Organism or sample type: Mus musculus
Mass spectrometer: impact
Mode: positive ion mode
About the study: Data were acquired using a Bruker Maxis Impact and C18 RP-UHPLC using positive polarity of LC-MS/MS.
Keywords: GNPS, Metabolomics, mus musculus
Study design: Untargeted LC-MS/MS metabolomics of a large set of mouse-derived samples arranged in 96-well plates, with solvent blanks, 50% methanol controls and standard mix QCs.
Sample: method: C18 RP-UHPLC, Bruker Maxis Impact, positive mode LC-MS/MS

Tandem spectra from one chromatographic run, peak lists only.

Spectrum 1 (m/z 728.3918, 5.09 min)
{"peakList": [[86.094,51],[118.082,27],[136.071,100],[169.129,51],[171.070,49],[183.143,66],[197.123,45],[211.137,42],[219.072,74],[231.164,58],[247.067,23],[258.099,30],[292.122,39],[339.194,82],[410.231,61],[421.161,20],[510.795,23],[557.297,40],[615.855,20],[656.291,22],[670.377,34],[711.378,28]]}

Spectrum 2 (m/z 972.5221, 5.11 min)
{"peakList": [[86.094,37],[136.071,38],[169.128,48],[183.144,49],[197.123,38],[211.138,55],[219.073,49],[231.164,100],[247.066,32],[292.121,34],[339.193,84],[344.119,47],[410.231,45],[421.162,34],[441.297,49],[557.294,34],[656.293,55],[670.378,43],[730.939,38],[783.458,33],[803.359,37],[916.441,36]]}

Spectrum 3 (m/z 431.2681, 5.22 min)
{"peakList": [[95.084,2],[213.155,2],[355.255,16],[356.255,4],[357.260,6],[393.199,4],[411.208,5],[412.217,2],[429.219,5],[431.267,100]]}

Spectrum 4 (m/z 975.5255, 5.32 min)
{"peakList": [[86.094,27],[132.098,52],[136.071,36],[169.129,35],[183.144,51],[197.123,30],[211.137,37],[219.074,52],[245.179,100],[292.121,32],[339.194,74],[344.119,48],[410.230,32],[421.161,29],[455.313,26],[457.201,28],[557.300,27],[656.295,37],[670.384,28],[783.461,28],[803.363,26],[916.442,31]]}

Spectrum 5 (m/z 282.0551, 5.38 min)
{"peakList": [[176.047,5],[177.055,5],[190.022,6],[195.983,6],[196.990,30],[197.993,6],[210.034,21],[224.011,7],[228.974,5],[238.029,100],[239.037,23],[240.035,12],[241.029,7],[282.054,30]]}

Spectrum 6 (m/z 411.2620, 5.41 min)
{"peakList": [[133.097,2],[286.135,3],[337.225,2],[409.243,14],[411.264,100]]}

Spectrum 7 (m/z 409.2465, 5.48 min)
{"peakList": [[359.239,5],[407.224,6],[409.247,100]]}

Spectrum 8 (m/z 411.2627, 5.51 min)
{"peakList": [[130.997,2],[299.140,2],[409.248,16],[411.262,100]]}

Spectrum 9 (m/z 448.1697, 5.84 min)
{"peakList": [[123.041,6],[135.076,16],[140.996,13],[155.011,24],[163.070,62],[164.077,40],[165.082,6],[179.047,6],[180.096,12],[181.103,11],[192.095,7],[197.057,95],[198.061,9],[199.053,6],[204.096,8],[206.111,100],[207.116,14],[211.073,21],[221.057,5],[250.101,9],[392.109,21],[448.169,15]]}

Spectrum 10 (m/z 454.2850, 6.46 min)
{"peakList": [[98.980,3],[137.127,3],[155.003,4],[173.013,3],[185.128,2],[239.233,3],[282.271,22],[283.278,4],[313.266,100],[314.271,21],[315.274,2],[437.332,2]]}

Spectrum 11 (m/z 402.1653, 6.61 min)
{"peakList": [[135.077,13],[149.092,9],[163.070,32],[164.078,46],[165.086,13],[167.010,8],[177.085,22],[180.097,10],[190.082,6],[192.097,4],[204.095,5],[205.103,36],[206.112,22],[209.057,9],[211.072,5],[223.073,100],[224.076,15],[225.070,10],[283.261,6],[327.179,5],[356.178,88],[357.182,13]]}

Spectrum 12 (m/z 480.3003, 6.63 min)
{"peakList": [[95.084,6],[121.098,5],[155.006,6],[173.014,5],[216.059,3],[308.291,17],[309.291,5],[313.266,9],[339.282,100],[340.287,27]]}

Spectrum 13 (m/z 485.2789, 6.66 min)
{"peakList": [[95.080,3],[98.982,4],[109.097,5],[123.111,3],[155.006,10],[173.016,6],[313.267,100],[314.271,29],[315.278,3],[401.183,3],[419.167,6]]}

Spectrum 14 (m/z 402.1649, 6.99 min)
{"peakList": [[149.091,6],[155.011,25],[163.074,8],[167.015,5],[175.073,8],[180.098,20],[181.101,4],[192.098,5],[204.100,12],[205.105,30],[206.110,11],[209.063,5],[211.074,28],[223.072,100],[224.073,13],[283.257,11],[356.179,36],[357.183,9]]}

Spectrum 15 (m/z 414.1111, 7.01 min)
{"peakList": [[209.057,5],[353.196,6],[357.227,5],[384.080,4],[398.066,5],[399.098,7],[414.111,100]]}

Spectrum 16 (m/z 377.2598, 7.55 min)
{"peakList": [[81.068,13],[93.018,7],[95.084,17],[98.972,14],[109.097,9],[112.025,23],[113.025,6],[130.998,65],[132.003,7],[149.008,58],[150.010,8],[163.141,7],[167.021,14],[197.115,7],[206.119,7],[223.044,11],[319.188,52],[320.192,26],[337.198,93],[338.201,48],[355.208,10],[377.260,100]]}

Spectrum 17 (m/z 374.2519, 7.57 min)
{"peakList": [[81.068,12],[95.082,19],[109.098,11],[112.025,26],[121.096,7],[123.112,7],[130.997,73],[133.098,8],[137.129,6],[149.008,37],[161.127,8],[197.115,9],[206.120,7],[223.044,10],[243.138,6],[245.220,14],[263.232,23],[319.187,61],[320.190,9],[337.198,100],[337.266,7],[338.203,20]]}

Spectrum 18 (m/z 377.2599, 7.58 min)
{"peakList": [[81.069,8],[95.083,6],[98.975,5],[109.099,8],[112.025,22],[119.084,5],[123.112,5],[130.996,57],[133.098,5],[149.007,31],[150.013,7],[167.018,10],[223.043,8],[263.232,6],[264.234,6],[319.187,28],[320.192,16],[337.198,71],[338.202,38],[339.197,5],[355.205,6],[377.260,100]]}

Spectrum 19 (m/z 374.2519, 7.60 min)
{"peakList": [[81.070,6],[95.083,9],[109.100,6],[110.101,6],[112.025,23],[130.999,56],[149.008,47],[161.130,6],[167.019,7],[197.113,6],[223.044,11],[263.235,6],[264.237,5],[319.188,61],[320.189,13],[337.200,100],[338.204,21],[355.209,10]]}

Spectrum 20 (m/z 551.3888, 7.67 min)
{"peakList": [[81.068,3],[95.083,4],[109.097,3],[123.113,4],[130.997,20],[149.007,15],[167.018,4],[197.114,35],[206.119,26],[223.040,3],[243.138,17],[263.232,9],[319.188,30],[320.193,6],[337.199,53],[337.268,5],[338.202,11],[355.207,5],[374.251,100],[374.754,45],[375.254,13],[393.225,8]]}

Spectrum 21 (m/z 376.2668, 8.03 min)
{"peakList": [[83.084,6],[97.098,9],[109.097,7],[112.025,42],[121.031,8],[121.098,9],[130.999,21],[135.112,7],[149.009,24],[149.129,9],[165.158,6],[167.018,7],[223.044,27],[244.145,17],[247.234,7],[265.248,6],[321.205,32],[322.211,6],[339.215,100],[339.284,7],[340.219,24],[357.224,18]]}

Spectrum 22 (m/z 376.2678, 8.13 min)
{"peakList": [[112.027,6],[112.988,7],[130.998,25],[135.114,7],[149.009,21],[223.044,12],[244.145,21],[247.239,6],[265.250,8],[321.203,39],[339.215,100],[340.217,24],[357.226,20]]}

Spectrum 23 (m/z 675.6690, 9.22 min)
{"peakList": [[97.099,3],[111.114,3],[114.089,3],[128.103,3],[135.113,4],[142.119,3],[149.129,4],[156.134,2],[170.150,2],[184.165,3],[198.182,2],[212.197,2],[226.212,3],[240.228,3],[254.243,3],[303.300,11],[304.302,3],[321.311,23],[322.313,5],[338.337,100],[339.340,26],[340.343,3]]}

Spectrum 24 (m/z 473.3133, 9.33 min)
{"peakList": [[249.064,19],[250.071,3],[305.125,48],[306.130,14],[361.188,100],[362.192,30],[363.194,3],[417.252,21],[418.255,8],[473.306,5]]}

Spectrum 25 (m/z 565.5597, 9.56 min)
{"peakList": [[281.293,14],[282.275,93],[283.278,19],[284.280,3],[299.301,20],[300.302,4],[309.323,15],[310.306,100],[311.310,20],[312.315,3],[327.333,20],[328.337,7],[366.099,2],[565.556,7]]}
